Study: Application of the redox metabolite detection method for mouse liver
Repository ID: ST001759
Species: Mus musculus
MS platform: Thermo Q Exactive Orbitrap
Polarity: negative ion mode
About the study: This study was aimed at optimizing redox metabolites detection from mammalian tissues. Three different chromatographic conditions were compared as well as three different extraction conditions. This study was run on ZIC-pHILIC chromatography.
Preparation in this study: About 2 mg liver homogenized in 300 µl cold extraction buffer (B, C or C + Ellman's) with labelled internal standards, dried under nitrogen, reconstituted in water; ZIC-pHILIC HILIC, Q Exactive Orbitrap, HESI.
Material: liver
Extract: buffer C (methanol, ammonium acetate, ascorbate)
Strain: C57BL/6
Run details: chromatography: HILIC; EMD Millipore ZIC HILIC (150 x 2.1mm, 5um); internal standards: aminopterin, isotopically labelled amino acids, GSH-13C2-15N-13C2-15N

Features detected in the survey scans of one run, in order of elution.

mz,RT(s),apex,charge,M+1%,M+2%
309.174,899,2.1e4,-,-,-
306.898,900,2.9e4,-,-,-
123.009,900,2.5e4,-,-,-
96.978,902,5.8e4,-,-,-
93.019,902,2.7e4,-,-,-
211.134,903,2.3e4,-,-,-
400.869,905,2.8e4,-,-,-
207.139,905,2.2e4,-,-,-
93.019,906,2.9e4,-,-,-
128.035,908,1.4e5,-,-,-
80.965,908,1.3e5,-,-,-
194.940,908,3.1e4,-,-,-
288.887,908,2.7e4,-,-,-
351.057,909,1.3e5,-,-,-
286.060,909,1.1e5,-,-,-
346.057,909,9.5e4,-,-,-
340.125,909,3.6e4,-,-,-
278.999,909,2.3e4,-,-,-
309.174,909,2.2e4,-,-,-
351.057,912,8.1e4,-,-,-
96.977,914,6.5e4,-,-,-
97.030,914,2.3e4,-,-,-
159.103,914,2.1e4,-,-,-
174.017,914,2.1e4,-,-,-
169.098,915,2.4e4,-,-,-
138.942,915,2.3e4,-,-,-
188.955,915,2.2e4,-,-,-
187.061,915,2.1e4,-,-,-
394.966,917,5.0e4,-,-,-
346.056,917,5.0e4,-,-,-
235.954,917,2.3e4,-,-,-
93.019,917,2.1e4,-,-,-
116.929,918,1.3e5,-,-,-
352.895,920,2.1e4,-,-,-
180.958,923,7.2e4,-,-,-
221.182,923,2.8e4,-,-,-
199.134,923,2.3e4,-,-,-
108.046,923,2.1e4,-,-,-
105.056,925,2.5e4,-,-,-
344.854,926,2.5e4,-,-,-
268.924,928,2.1e4,-,-,-
166.023,929,2.9e4,-,-,-
141.019,929,2.3e4,-,-,-
162.960,931,1.6e5,-,-,-
142.051,931,2.7e4,-,-,-
86.025,931,2.5e4,-,-,-
153.092,931,2.5e4,-,-,-
112.999,931,2.2e4,-,-,-
254.015,932,4.2e4,-,-,-
96.978,935,7.3e4,-,-,-
109.041,935,3.5e4,-,-,-
166.958,935,2.7e4,-,-,-
111.045,935,2.4e4,-,-,-
128.035,937,1.3e5,-,-,-
220.936,937,2.7e4,-,-,-
127.040,938,2.6e4,-,-,-
166.023,938,2.2e4,-,-,-
130.051,938,2.2e4,-,-,-
114.020,941,2.3e4,-,-,-
155.072,943,2.8e4,-,-,-
182.010,944,2.8e4,-,-,-
312.915,946,3.7e4,-,-,-
177.029,947,3.1e4,-,-,-
196.936,949,2.4e4,-,-,-
190.919,949,2.2e4,-,-,-
135.945,950,2.4e4,-,-,-
220.147,952,3.1e4,-,-,-
280.905,952,2.7e4,-,-,-
173.009,952,2.1e4,-,-,-
125.061,952,2.1e4,-,-,-
93.019,953,3.2e4,-,-,-
238.889,953,3.2e4,-,-,-
119.035,953,2.1e4,-,-,-
123.009,955,2.4e4,-,-,-
96.960,955,2.4e4,-,-,-
94.030,958,2.1e4,-,-,-
94.993,959,1.8e5,-,-,-
235.954,959,2.3e4,-,-,-
96.985,959,2.1e4,-,-,-
414.846,962,2.2e4,-,-,-
313.931,962,4.0e4,-,-,-
188.955,962,2.4e4,-,-,-
394.851,964,3.5e4,-,-,-
288.887,964,2.1e4,-,-,-
96.977,965,6.1e4,-,-,-
93.035,967,1.2e5,-,-,-
394.966,967,9.4e4,1,19,-
145.124,967,2.6e4,-,-,-
221.182,967,2.3e4,-,-,-
212.075,968,2.3e4,-,-,-
74.994,971,4.2e4,-,-,-
258.892,971,2.2e4,-,-,-
141.019,973,2.8e4,-,-,-
140.035,974,2.3e4,-,-,-
80.965,976,1.2e5,-,-,-
96.977,976,5.3e4,-,-,-
159.066,976,2.8e4,-,-,-
145.087,977,2.4e4,-,-,-
199.134,977,2.1e4,-,-,-
154.088,980,2.4e4,-,-,-
157.051,980,2.3e4,-,-,-
93.019,982,2.8e4,-,-,-
220.936,983,2.7e4,-,-,-
166.023,985,2.4e4,-,-,-
96.009,985,2.3e4,-,-,-
133.014,986,2.1e4,-,-,-
96.978,988,6.0e4,-,-,-
112.999,989,2.1e4,-,-,-
101.061,991,1.7e5,-,-,-
93.019,991,3.1e4,-,-,-
207.956,991,2.2e4,-,-,-
251.016,997,2.6e4,-,-,-
296.883,998,3.1e4,-,-,-
182.010,998,2.2e4,-,-,-
196.936,998,2.2e4,-,-,-
93.019,1000,2.7e4,-,-,-
151.077,1000,2.3e4,-,-,-
273.883,1001,2.1e4,-,-,-
134.973,1001,2.1e4,-,-,-
96.978,1004,6.3e4,-,-,-
97.030,1004,2.3e4,-,-,-
116.035,1006,2.9e4,-,-,-
315.886,1006,2.2e4,-,-,-
235.905,1012,2.2e4,-,-,-
224.083,1014,3.1e4,-,-,-
192.911,1014,2.8e4,-,-,-
114.934,1015,2.9e4,-,-,-
227.072,1015,2.4e4,-,-,-
120.972,1017,6.3e4,-,-,-
117.929,1017,5.8e4,-,-,-
143.916,1017,2.6e4,-,-,-
272.883,1018,8.5e4,-,-,-
252.944,1018,2.1e4,-,-,-
93.019,1023,2.8e4,-,-,-
273.883,1024,2.1e4,-,-,-
162.960,1026,1.3e5,-,-,-
196.904,1026,2.3e4,-,-,-
143.916,1027,2.2e4,-,-,-
197.958,1027,2.1e4,-,-,-
149.010,1030,2.1e4,-,-,-
314.886,1032,7.8e4,-,-,-
410.837,1032,2.4e4,-,-,-
179.056,1033,2.3e4,-,-,-
195.051,1035,1.5e5,-,-,-
124.007,1035,1.3e5,-,-,-
116.960,1035,9.2e4,-,-,-
86.000,1035,7.3e4,-,-,-
145.014,1035,6.7e4,-,-,-
239.140,1035,3.9e4,-,-,-
137.967,1035,3.3e4,-,-,-
306.077,1035,2.2e4,-,-,-
138.942,1035,2.1e4,-,-,-
406.903,1036,7.5e4,-,-,-
162.960,1038,1.4e5,-,-,-
221.182,1038,3.5e4,-,-,-
157.051,1038,2.3e4,-,-,-
111.009,1039,6.2e4,-,-,-
228.205,1039,2.8e4,-,-,-
101.061,1041,1.3e5,-,-,-
127.040,1041,2.6e4,-,-,-
234.158,1041,2.3e4,-,-,-
168.961,1044,3.7e4,-,-,-
93.019,1044,2.7e4,-,-,-
148.962,1044,2.5e4,-,-,-
296.884,1045,2.7e4,-,-,-
176.942,1047,3.0e4,-,-,-
273.883,1048,2.5e4,-,-,-
86.025,1048,2.4e4,-,-,-
208.954,1048,2.1e4,-,-,-
154.948,1050,9.9e4,-,-,-
272.883,1051,1.1e5,-,-,-
306.897,1051,2.3e4,-,-,-
154.088,1053,2.4e4,-,-,-
256.891,1054,4.4e4,-,-,-
251.947,1054,3.0e4,-,-,-
185.118,1054,2.6e4,-,-,-
153.092,1054,2.6e4,-,-,-
112.999,1054,2.1e4,-,-,-
116.080,1056,2.7e4,-,-,-
162.960,1057,1.4e5,-,-,-
93.019,1057,2.4e4,-,-,-
105.936,1057,2.2e4,-,-,-
179.056,1059,2.2e4,-,-,-
221.182,1060,2.4e4,-,-,-
74.025,1060,2.2e4,-,-,-
329.925,1062,2.9e4,-,-,-
156.908,1063,7.2e4,-,-,-
149.010,1063,2.3e4,-,-,-
273.883,1063,2.2e4,-,-,-
96.978,1065,5.4e4,-,-,-
169.087,1065,3.9e4,-,-,-
232.937,1065,2.8e4,-,-,-
328.925,1066,1.5e5,-,-,-
160.910,1066,2.6e4,-,-,-
298.047,1066,2.2e4,-,-,-
158.909,1068,3.0e4,-,-,-
194.940,1069,2.3e4,-,-,-
250.948,1071,1.8e5,-,-,-
90.028,1071,2.1e4,-,-,-
223.134,1072,2.5e4,-,-,-
